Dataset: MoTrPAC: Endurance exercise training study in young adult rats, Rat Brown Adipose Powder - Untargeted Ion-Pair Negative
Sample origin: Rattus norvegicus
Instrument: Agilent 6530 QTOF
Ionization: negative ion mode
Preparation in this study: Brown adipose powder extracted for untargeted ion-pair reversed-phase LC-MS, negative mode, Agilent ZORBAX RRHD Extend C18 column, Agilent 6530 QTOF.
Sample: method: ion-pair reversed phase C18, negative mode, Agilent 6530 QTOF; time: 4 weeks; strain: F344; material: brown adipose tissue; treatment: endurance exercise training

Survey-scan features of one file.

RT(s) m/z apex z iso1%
13 634.883 2.5e3 - -
13 376.923 2.3e3 - -
18 119.036 3.2e3 - -
19 103.042 2.7e3 - -
31 658.938 2.3e3 - -
32 618.920 2.6e3 - -
34 586.996 2.2e3 - -
38 536.916 2.8e3 - -
38 640.953 2.4e3 - -
40 368.918 3.5e3 - -
41 610.907 2.9e3 1 27
47 587.002 2.9e3 - -
48 452.916 2.9e3 - -
50 358.966 2.4e3 - -
50 698.934 2.3e3 - -
51 638.973 2.3e3 - -
52 616.922 3.2e3 1 27
53 658.940 2.4e3 - -
60 782.965 8.3e3 - -
60 700.960 7.9e3 - -
60 519.975 6.2e3 - -
62 1182.978 7.3e3 - -
63 839.097 1.0e4 - -
63 404.020 9.9e3 - -
63 577.104 9.3e3 - -
63 1116.947 9.1e3 - -
63 944.981 7.3e3 - -
63 937.079 7.0e3 - -
63 482.004 6.7e3 - -
63 1118.946 6.5e3 - -
63 921.102 6.5e3 - -
63 1019.083 5.9e3 - -
63 1035.058 5.6e3 - -
63 601.981 5.4e3 - -
63 773.068 4.5e3 - -
64 675.086 9.3e3 - -
64 757.091 8.8e3 - -
64 690.940 8.1e3 - -
64 855.072 8.1e3 - -
64 1134.923 6.8e3 - -
64 953.055 6.0e3 - -
64 677.084 4.4e3 - -
64 1022.969 4.1e3 - -
64 1051.031 3.6e3 - -
65 1132.922 8.2e3 - -
65 968.909 7.6e3 - -
65 1050.917 7.6e3 - -
65 1052.915 7.3e3 - -
65 788.922 6.2e3 - -
65 594.958 6.1e3 - -
65 692.939 5.1e3 - -
65 880.949 4.9e3 - -
65 300.018 4.8e3 - -
66 909.900 1.1e4 - -
66 1106.859 1.1e4 - -
66 322.014 1.0e4 - -
66 354.958 1.0e4 - -
66 813.918 9.0e3 - -
66 617.956 8.8e3 - -
66 618.955 7.5e3 - -
66 699.962 7.5e3 - -
66 1140.947 7.4e3 - -
66 1075.915 5.1e3 - -
69 501.980 1.0e4 - -
69 329.084 4.8e3 - -
70 168.078 8.0e3 - -
70 236.065 6.7e3 - -
70 195.125 3.9e3 - -
73 239.077 9.6e3 - -
73 74.025 6.7e3 - -
73 268.104 3.8e3 - -
73 171.077 2.4e3 - -
74 242.080 1.1e4 - -
74 214.049 1.1e4 - -
74 500.169 8.2e3 - -
74 286.978 7.6e3 - -
74 331.128 6.3e3 - -
75 537.006 3.4e3 - -
75 521.033 3.2e3 - -
76 1008.178 1.1e4 - -
76 589.093 1.0e4 - -
76 839.122 9.9e3 - -
76 714.108 5.5e3 - -
76 81.954 3.2e3 - -
76 223.933 2.2e3 - -
77 364.092 8.7e3 1 10
77 299.104 5.1e3 - -
77 791.227 3.3e3 - -
77 376.034 3.2e3 - -
77 339.063 2.8e3 - -
78 643.243 8.2e3 - -
78 111.947 6.7e3 - -
78 466.124 6.2e3 - -
78 304.071 4.7e3 - -
78 468.138 2.5e3 - -
78 394.103 2.5e3 - -
79 1167.510 1.1e4 1 47
79 325.126 9.6e3 1 15
79 131.082 5.8e3 - -
79 1073.393 3.6e3 - -
79 1158.571 2.7e3 - -
80 118.051 9.1e3 1 12
80 174.089 8.8e3 - -
80 1041.493 6.5e3 - -
80 291.044 4.1e3 - -
80 298.114 3.4e3 - -
80 422.114 3.1e3 - -
80 89.025 2.7e3 - -
80 1079.451 2.5e3 - -
80 714.276 2.3e3 - -
80 112.052 2.2e3 - -
81 452.139 8.4e3 - -
81 166.029 7.1e3 - -
81 458.193 6.0e3 - -
81 397.116 4.5e3 - -
81 1045.009 4.3e3 - -
81 427.127 4.1e3 - -
81 472.179 3.8e3 - -
81 157.038 2.8e3 - -
81 189.088 2.5e3 - -
82 796.285 7.8e3 1 23
82 410.148 7.0e3 - -
82 277.060 5.5e3 - -
82 430.149 4.8e3 - -
82 347.113 4.6e3 - -
82 561.221 3.7e3 - -
82 229.168 3.0e3 - -
82 448.123 2.8e3 - -
83 353.097 1.1e4 - -
83 271.106 9.1e3 1 15
83 114.057 4.3e3 - -
83 353.164 2.9e3 - -
83 665.215 2.6e3 - -
83 139.986 2.1e3 - -
84 313.129 9.2e3 - -
84 369.101 8.8e3 - -
84 368.159 6.8e3 - -
84 303.132 5.6e3 - -
84 408.161 3.8e3 - -
84 222.099 3.5e3 - -
84 380.126 3.5e3 - -
84 354.145 3.1e3 - -
84 493.216 2.7e3 - -
84 212.066 2.6e3 - -
85 323.078 8.4e3 - -
85 267.111 8.2e3 - -
85 269.124 7.7e3 - -
85 121.089 7.5e3 - -
85 168.044 6.2e3 - -
85 417.132 6.1e3 - -
85 243.065 5.2e3 - -
85 280.141 5.1e3 - -
85 541.203 4.7e3 - -
85 286.062 4.6e3 - -
85 293.064 4.4e3 - -
85 103.041 4.3e3 - -
85 285.117 3.4e3 - -
85 416.149 3.3e3 - -
85 438.176 3.1e3 - -
85 304.079 2.7e3 - -
85 401.170 2.6e3 - -
86 1051.947 1.0e4 1 43
86 281.127 8.6e3 - -
86 173.010 7.6e3 - -
86 59.015 7.4e3 - -
86 955.972 7.4e3 - -
86 418.137 6.9e3 1 21
86 299.139 6.3e3 - -
86 359.157 5.7e3 - -
86 406.149 5.0e3 - -
86 129.020 5.0e3 - -
86 281.033 4.3e3 - -
86 99.010 4.3e3 - -
86 214.182 3.8e3 - -
86 464.099 3.5e3 - -
86 355.059 3.4e3 - -
86 142.999 3.3e3 - -
86 333.122 2.5e3 - -
86 287.008 2.5e3 - -
86 313.011 2.5e3 - -
86 488.153 2.2e3 - -
86 295.047 2.1e3 - -
87 279.074 8.0e3 - -
87 296.136 6.6e3 - -
87 331.119 6.5e3 - -
87 349.093 5.9e3 - -
87 112.988 5.0e3 - -
87 346.057 3.6e3 - -
87 611.145 3.4e3 - -
87 470.178 2.9e3 - -
87 431.141 2.8e3 - -
87 111.010 2.6e3 - -
88 198.075 1.0e4 - -
88 274.061 9.1e3 - -
88 292.034 5.3e3 - -
88 343.163 5.2e3 - -
88 225.100 4.4e3 - -
88 232.013 3.6e3 - -
88 431.095 3.6e3 - -
88 351.095 2.9e3 - -
